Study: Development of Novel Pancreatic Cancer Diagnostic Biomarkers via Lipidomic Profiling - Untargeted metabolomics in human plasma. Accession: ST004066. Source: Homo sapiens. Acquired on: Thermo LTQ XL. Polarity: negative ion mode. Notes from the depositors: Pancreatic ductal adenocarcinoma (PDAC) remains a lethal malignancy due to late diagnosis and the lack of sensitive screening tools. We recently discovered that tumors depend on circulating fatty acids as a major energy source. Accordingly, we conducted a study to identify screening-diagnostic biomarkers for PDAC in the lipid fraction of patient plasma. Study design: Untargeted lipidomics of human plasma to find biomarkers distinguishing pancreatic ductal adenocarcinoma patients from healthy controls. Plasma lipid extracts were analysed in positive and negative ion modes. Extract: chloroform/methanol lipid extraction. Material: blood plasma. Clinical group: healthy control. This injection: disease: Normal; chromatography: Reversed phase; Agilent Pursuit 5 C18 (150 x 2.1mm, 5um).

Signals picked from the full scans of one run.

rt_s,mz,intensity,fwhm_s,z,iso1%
457,271.2,3.7e4,18,-,-
457,367.4,2.7e4,5,-,-
457,215.2,2.1e4,8,-,-
460,748.5,1.5e5,7,1,45
460,113.0,8.4e5,8,-,-
460,285.2,3.9e4,12,-,-
461,299.3,4.7e4,11,-,-
461,341.3,3.8e4,13,-,-
461,355.3,3.5e4,11,-,-
461,139.0,2.8e4,4,-,-
461,369.3,2.6e4,10,-,-
461,201.1,2.5e4,12,-,-
461,327.3,4.3e4,16,-,-
461,313.3,4.0e4,13,-,-
461,698.5,3.9e4,4,-,-
461,257.2,3.9e4,22,-,-
461,229.2,3.5e4,13,-,-
461,344.0,2.8e4,4,-,-
461,181.0,2.8e4,4,-,-
463,243.2,3.6e4,16,-,-
463,169.0,2.7e4,82,-,-
463,243.2,3.9e4,25,-,-
463,187.1,3.6e4,27,-,-
466,229.2,4.4e4,13,-,-
466,201.1,4.2e4,6,-,-
467,173.1,9.3e4,11,-,-
467,187.1,5.6e4,11,-,-
467,145.1,4.1e4,9,-,-
467,215.2,3.4e4,12,-,-
467,159.1,3.3e4,10,-,-
467,138.0,3.0e4,9,-,-
467,131.1,2.2e4,10,-,-
467,239.1,1.7e4,44,-,-
470,775.6,5.0e4,7,1,44
473,91.0,1.4e4,16,-,-
474,778.6,1.9e4,6,-,-
475,878.6,2.4e4,8,1,56
480,804.6,1.2e5,12,1,44
490,854.6,4.2e4,10,1,55
491,327.3,1.3e4,9,-,-
496,251.1,2.0e4,37,-,-
501,830.6,8.7e4,15,-,-
501,832.6,1.3e4,6,-,-
504,250.1,1.4e5,72,-,-
504,831.6,4.4e4,15,-,-
507,201.1,3.5e4,28,-,-
511,173.1,1.1e5,9,-,-
512,243.2,4.2e4,14,-,-
512,215.2,4.1e4,16,-,-
513,201.1,5.3e4,9,-,-
516,103.0,2.1e4,10,-,-
520,750.5,3.3e4,7,-,-
520,341.3,1.9e4,9,-,-
527,856.6,2.2e4,9,-,-
531,201.1,5.8e4,18,-,-
531,159.1,5.4e4,137,-,-
532,173.1,1.2e5,12,-,-
533,243.2,5.0e4,5,-,-
534,145.1,4.9e4,140,-,-
534,131.1,2.9e4,73,-,-
539,103.0,3.1e4,30,-,-
539,341.3,2.2e4,25,-,-
540,201.1,6.5e4,3,-,-
540,215.2,4.9e4,27,-,-
540,249.0,2.2e4,6,-,-
542,243.2,5.5e4,16,-,-
550,803.6,2.5e4,7,-,-
552,173.1,9.4e4,5,-,-
556,138.0,3.2e4,299,-,-
560,829.6,1.7e4,7,-,-
560,251.1,1.5e4,6,-,-
560,832.6,3.1e4,13,1,59
566,855.7,2.0e4,10,-,-
574,173.1,1.2e5,22,-,-
574,243.2,5.6e4,12,-,-
574,201.1,6.8e4,12,-,-
574,169.0,2.3e4,33,-,-
575,215.2,5.0e4,14,-,-
577,243.2,5.4e4,4,-,-
580,173.1,1.3e5,68,-,-
580,187.1,8.0e4,79,-,-
580,271.2,4.6e4,77,-,-
584,201.1,7.1e4,9,-,-
584,243.2,6.0e4,11,-,-
584,215.2,5.6e4,8,-,-
584,341.3,2.5e4,44,-,-
589,201.1,6.3e4,3,-,-
592,243.2,5.5e4,5,-,-
593,201.1,6.7e4,17,-,-
593,215.2,5.3e4,11,-,-
603,215.2,4.8e4,9,-,-
606,243.2,5.3e4,18,-,-
612,243.2,5.7e4,18,-,-
612,313.3,3.6e4,76,-,-
613,229.2,7.2e4,78,-,-
613,201.1,6.4e4,5,-,-
613,215.2,5.1e4,27,-,-
615,187.1,4.0e4,75,-,-
624,169.0,2.6e4,74,-,-
627,181.0,6.6e4,65,-,-
627,201.1,6.2e4,37,-,-
627,257.2,5.7e4,77,-,-
627,249.0,5.6e4,37,-,-
627,243.2,5.4e4,9,-,-
628,103.0,5.4e4,62,-,-
630,130.0,4.1e4,36,-,-
630,175.0,3.3e4,46,-,-
630,139.0,3.2e4,60,-,-
636,243.2,5.1e4,18,-,-
636,215.2,4.9e4,18,-,-
638,341.3,1.9e4,5,-,-
641,857.7,4.3e4,14,1,54
641,831.7,3.4e4,12,-,-
657,201.1,7.0e4,27,-,-
657,243.2,6.1e4,27,-,-
657,285.2,4.3e4,374,-,-
657,299.3,4.2e4,382,-,-
657,341.3,2.8e4,17,-,-
658,173.1,1.1e5,370,-,-
658,215.2,5.1e4,8,-,-
658,327.3,3.0e4,24,-,-
658,293.2,3.0e4,62,-,-
661,215.2,4.8e4,56,-,-
668,666.6,2.9e4,9,-,-
669,656.6,3.5e4,11,-,-
672,682.6,3.1e4,9,-,-
673,692.6,2.4e4,5,-,-
681,201.1,5.6e4,35,-,-
681,243.2,4.8e4,9,-,-
690,169.0,2.3e4,14,-,-
692,105.0,2.6e4,16,-,-
694,243.2,4.9e4,15,-,-
694,238.9,2.9e4,18,-,-
710,243.2,4.9e4,25,-,-
710,327.3,2.9e4,58,-,-
718,201.1,5.1e4,56,-,-
725,169.0,2.1e4,5,-,-
734,670.6,4.6e4,12,-,-
734,169.0,2.2e4,13,-,-
738,238.9,3.2e4,52,-,-
746,170.9,2.9e4,20,-,-
746,169.0,2.4e4,7,-,-
749,119.9,2.2e4,24,-,-
749,293.2,2.0e4,13,-,-
762,215.2,4.1e4,60,-,-
763,243.2,4.8e4,52,-,-
763,105.0,2.7e4,51,-,-
763,169.0,2.6e4,9,-,-
763,170.9,2.5e4,12,-,-
769,169.0,2.2e4,6,-,-
775,201.1,5.4e4,7,-,-
776,327.3,2.7e4,63,-,-
777,243.2,4.9e4,8,-,-
779,243.2,5.0e4,6,-,-
784,169.0,2.3e4,6,-,-
787,201.1,5.3e4,245,-,-
787,243.2,5.0e4,18,-,-
787,293.2,2.7e4,29,-,-
798,169.0,2.6e4,43,-,-
798,170.9,2.5e4,14,-,-
803,685.6,5.5e4,15,-,-
806,684.6,1.3e5,15,-,-
806,694.6,4.9e4,15,-,-
806,187.1,4.3e4,5,-,-
806,686.6,3.8e4,10,-,-
806,711.6,3.6e4,9,-,-
810,316.9,2.4e4,12,-,-
810,187.1,4.2e4,6,-,-
823,187.1,4.8e4,15,-,-
823,159.1,2.5e4,6,-,-
833,187.1,4.8e4,7,-,-
835,187.1,5.9e4,31,-,-
835,243.2,4.8e4,147,-,-
835,145.1,3.1e4,212,-,-
835,159.1,2.8e4,8,-,-
835,327.3,2.5e4,22,-,-
847,169.0,2.7e4,16,-,-
847,313.3,3.3e4,214,-,-
848,138.0,2.7e4,133,-,-
850,316.9,2.9e4,10,-,-
857,159.1,3.0e4,9,-,-
872,187.1,4.9e4,15,-,-
872,169.0,2.6e4,39,-,-
904,187.1,5.6e4,121,-,-
916,316.9,3.1e4,21,-,-
916,327.3,2.8e4,20,-,-
940,169.0,2.6e4,40,-,-
953,316.9,2.9e4,34,-,-
954,243.1,3.9e4,6,-,-
954,138.0,2.6e4,90,-,-
955,169.0,2.4e4,23,-,-
972,243.2,3.8e4,19,-,-
977,243.2,4.4e4,6,-,-
981,169.0,2.6e4,38,-,-
982,243.2,4.0e4,5,-,-
991,243.2,4.0e4,14,-,-
991,316.9,2.6e4,5,-,-
1005,243.2,3.8e4,23,-,-
1010,187.1,4.7e4,21,-,-
1019,187.1,4.0e4,26,-,-
